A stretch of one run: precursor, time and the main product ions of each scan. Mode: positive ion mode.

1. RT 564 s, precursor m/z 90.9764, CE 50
76.0872:100 52.7636:83

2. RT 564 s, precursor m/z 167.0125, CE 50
84.9596:100 100.8917:37 47.8384:36 45.8503:35 97.8010:35 50.7872:33 53.2845:33 46.7297:32

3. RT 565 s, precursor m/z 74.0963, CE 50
74.0963:100 46.0650:11

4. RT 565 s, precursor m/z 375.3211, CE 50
166.4286:100 64.8929:94 72.2100:91 60.4740:82 221.6102:81 78.8176:79 65.1419:77

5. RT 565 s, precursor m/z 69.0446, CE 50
69.0445:100 42.3019:9 56.4149:9 45.4994:9 43.7671:8

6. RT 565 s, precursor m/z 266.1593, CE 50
104.1068:100 172.9847:58 126.9951:52 131.1479:52

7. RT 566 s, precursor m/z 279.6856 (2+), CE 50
279.6860:100 206.1519:49 84.0807:30 120.0806:20 70.0651:15 183.1490:15 306.2167:14 60.0807:9 195.1486:5 67.0541:5

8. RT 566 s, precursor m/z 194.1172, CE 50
135.0438:100 194.1171:37 58.0651:29 107.0491:25 183.1999:6

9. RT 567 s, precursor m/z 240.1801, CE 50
192.0633:100 172.6343:95 95.4574:90 65.3682:87 89.0598:83

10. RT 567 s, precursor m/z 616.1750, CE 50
616.1776:100 557.1639:74 498.1513:57 497.1435:39 481.1101:14

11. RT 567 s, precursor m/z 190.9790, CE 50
105.9631:100 68.6128:69 61.7253:64 48.7730:60 47.8504:59

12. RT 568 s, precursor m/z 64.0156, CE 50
57.4843:100 52.3985:89

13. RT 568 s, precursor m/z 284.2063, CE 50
271.0102:100 207.4729:90 206.5984:85 134.9184:84 89.2780:79 54.4052:75 149.1915:74

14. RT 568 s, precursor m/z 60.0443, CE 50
60.0443:100 43.0178:38 42.0337:3

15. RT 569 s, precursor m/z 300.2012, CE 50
64.6985:100 286.6511:97 201.6643:95 290.0166:95 54.9257:89 95.7658:81

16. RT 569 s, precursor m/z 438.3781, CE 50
82.9222:100 64.6467:92 292.0837:89 71.1142:86 185.7381:81 195.3853:80 54.5892:76

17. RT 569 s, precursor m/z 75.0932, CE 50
46.0649:100 47.0684:83 45.4927:34 41.2907:28 51.7767:27

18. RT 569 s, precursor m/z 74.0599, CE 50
46.0650:100

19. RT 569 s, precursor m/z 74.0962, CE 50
74.0963:100 46.0650:10

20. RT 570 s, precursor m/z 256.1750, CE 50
83.9568:100

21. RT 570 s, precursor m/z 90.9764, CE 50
85.2909:100 72.3251:86 42.0660:84 45.6873:81 85.5418:78 43.9113:76 43.6668:69

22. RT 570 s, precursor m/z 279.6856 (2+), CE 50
279.6858:100 206.1517:45 84.0807:25 120.0806:21 183.1491:16 70.0651:14 306.2175:14 60.0808:9 206.6542:5 67.0541:5

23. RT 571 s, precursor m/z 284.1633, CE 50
239.1054:100 240.1109:34 57.9994:24 209.9333:22

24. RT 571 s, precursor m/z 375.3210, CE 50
98.8191:100 77.7117:99 251.4012:95 92.6485:92 143.1589:88 62.3336:86 94.5227:83 57.7396:75

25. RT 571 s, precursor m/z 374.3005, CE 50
176.1954:100 88.2814:97

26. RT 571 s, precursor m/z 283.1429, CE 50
239.1059:100 131.1180:12 88.0758:7 70.9131:4

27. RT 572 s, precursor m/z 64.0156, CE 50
51.8208:100 43.7704:95 52.0679:90 53.6465:89 46.1796:88 51.7441:86 43.7821:86 61.0030:85 49.6405:82 54.3605:82

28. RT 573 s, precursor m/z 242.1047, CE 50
242.1050:100 132.1210:20 88.0757:17 70.0650:9 89.0790:8

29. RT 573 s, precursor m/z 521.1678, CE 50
283.0695:100 261.0894:5 320.7015:4 174.1627:3 257.1988:3

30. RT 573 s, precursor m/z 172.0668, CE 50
77.0271:100 60.0568:30 67.0543:29 126.1013:26 141.8436:20

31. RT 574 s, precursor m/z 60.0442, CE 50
60.0443:100 43.0178:33 42.0337:3

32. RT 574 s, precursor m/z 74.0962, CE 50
74.0963:100 46.0650:10

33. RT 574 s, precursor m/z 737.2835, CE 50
261.0878:100 157.1336:4

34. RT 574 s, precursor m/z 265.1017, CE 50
247.0917:100 114.0720:21 132.0584:9 111.4682:8 200.7355:8

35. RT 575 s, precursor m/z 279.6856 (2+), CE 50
279.6861:100 206.1515:39 84.0810:19 183.1495:19 120.0811:18 70.0652:15 306.2187:11 60.0809:6 114.9724:6 110.2862:5

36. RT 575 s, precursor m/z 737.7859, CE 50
261.0877:100 262.0907:6 157.1333:4

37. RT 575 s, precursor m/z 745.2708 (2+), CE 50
261.0871:100 507.1716:40 277.0622:39 401.0755:28 545.5944:25 1280.8535:23 288.6238:22 813.9390:20 505.1880:20 185.5195:20

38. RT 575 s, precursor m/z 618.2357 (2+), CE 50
261.0875:100 709.4386:32 230.4238:29 336.7290:28 239.8609:28 1059.9885:28 1227.3688:27 129.0370:27 733.7117:27 607.2052:27

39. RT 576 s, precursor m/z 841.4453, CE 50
110.0712:100 637.2979:91 110.7613:62

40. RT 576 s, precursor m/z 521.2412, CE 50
283.0696:100 283.1062:9 56.9659:6 280.1411:5 55.8920:5

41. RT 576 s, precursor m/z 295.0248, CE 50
295.0246:100 85.4963:6 117.0209:6 134.2227:6 61.5889:5

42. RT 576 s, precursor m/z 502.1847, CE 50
246.0944:100 262.0889:98 261.0879:86 263.0851:69 264.0885:61 239.1068:42 268.7225:18 223.9218:18 470.3290:17

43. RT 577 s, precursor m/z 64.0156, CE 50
59.3200:100 59.9782:80

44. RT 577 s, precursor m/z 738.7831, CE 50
261.0877:100 262.0908:36 263.0840:13 157.1335:5 174.0195:2 158.1370:1 100.0755:1 84.0804:1 131.1181:1

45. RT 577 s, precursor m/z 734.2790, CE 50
239.1056:100 515.1503:73 277.0523:61 131.1176:14 295.0634:13

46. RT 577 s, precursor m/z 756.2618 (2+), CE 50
277.0607:100 279.0590:78 278.0609:68 280.0643:57 365.2851:43 825.0290:41 567.2664:36

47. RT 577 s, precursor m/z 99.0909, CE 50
99.0911:100 64.8814:89 42.2296:78

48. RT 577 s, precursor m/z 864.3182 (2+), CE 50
261.0878:100 277.0612:54 262.0907:16 499.1866:11 273.1227:8 228.4332:8 440.3736:7 1083.7278:7 310.4617:7 302.2670:7

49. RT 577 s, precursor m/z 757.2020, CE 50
254.6677:100 101.5526:96 124.3958:96 152.4830:93 461.5166:91 323.5164:88 514.2321:88 127.2532:86 115.1760:85

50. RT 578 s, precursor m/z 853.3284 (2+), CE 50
239.1058:100 277.0603:52 515.1533:16 168.4990:6 815.2351:6 175.7410:5

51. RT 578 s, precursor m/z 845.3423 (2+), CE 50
239.1060:100 261.0877:78 499.1824:15 270.9605:10 157.5694:8

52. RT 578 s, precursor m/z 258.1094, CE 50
104.1067:100 124.9990:19 60.0809:15 184.0747:14

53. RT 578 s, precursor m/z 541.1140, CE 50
303.0157:100 541.1151:21 128.0947:17 272.9688:12 301.0106:9 313.1238:8

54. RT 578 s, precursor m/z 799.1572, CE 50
189.0725:100 103.0270:92 113.9838:92 146.1141:90

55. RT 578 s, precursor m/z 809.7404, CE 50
303.7984:100 103.9201:95 129.0697:95

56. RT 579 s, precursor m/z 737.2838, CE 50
261.0876:100 157.1333:4

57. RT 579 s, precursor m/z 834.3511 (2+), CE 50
239.1057:100 239.1366:4 180.7675:3 171.7452:3 476.3096:3 533.1323:3 172.9456:3

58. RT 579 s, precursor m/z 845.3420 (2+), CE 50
239.1059:100 261.0886:80 262.0893:13 1562.5015:12 165.5494:12 1459.7753:11 230.6483:10 245.0335:10 240.1092:10 150.9421:10

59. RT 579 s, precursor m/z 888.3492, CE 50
228.4328:100 193.7601:93 117.7462:84 206.1257:71

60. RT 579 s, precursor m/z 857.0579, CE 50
261.0879:100 124.5249:34 314.7446:34 206.5235:33

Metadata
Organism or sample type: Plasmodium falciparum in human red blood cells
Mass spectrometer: Thermo Orbitrap Exploris 240
Health: infected
Strain: PfD7-GFP
Dose: 41 µM
Time: 8 h
Material: red blood cells
This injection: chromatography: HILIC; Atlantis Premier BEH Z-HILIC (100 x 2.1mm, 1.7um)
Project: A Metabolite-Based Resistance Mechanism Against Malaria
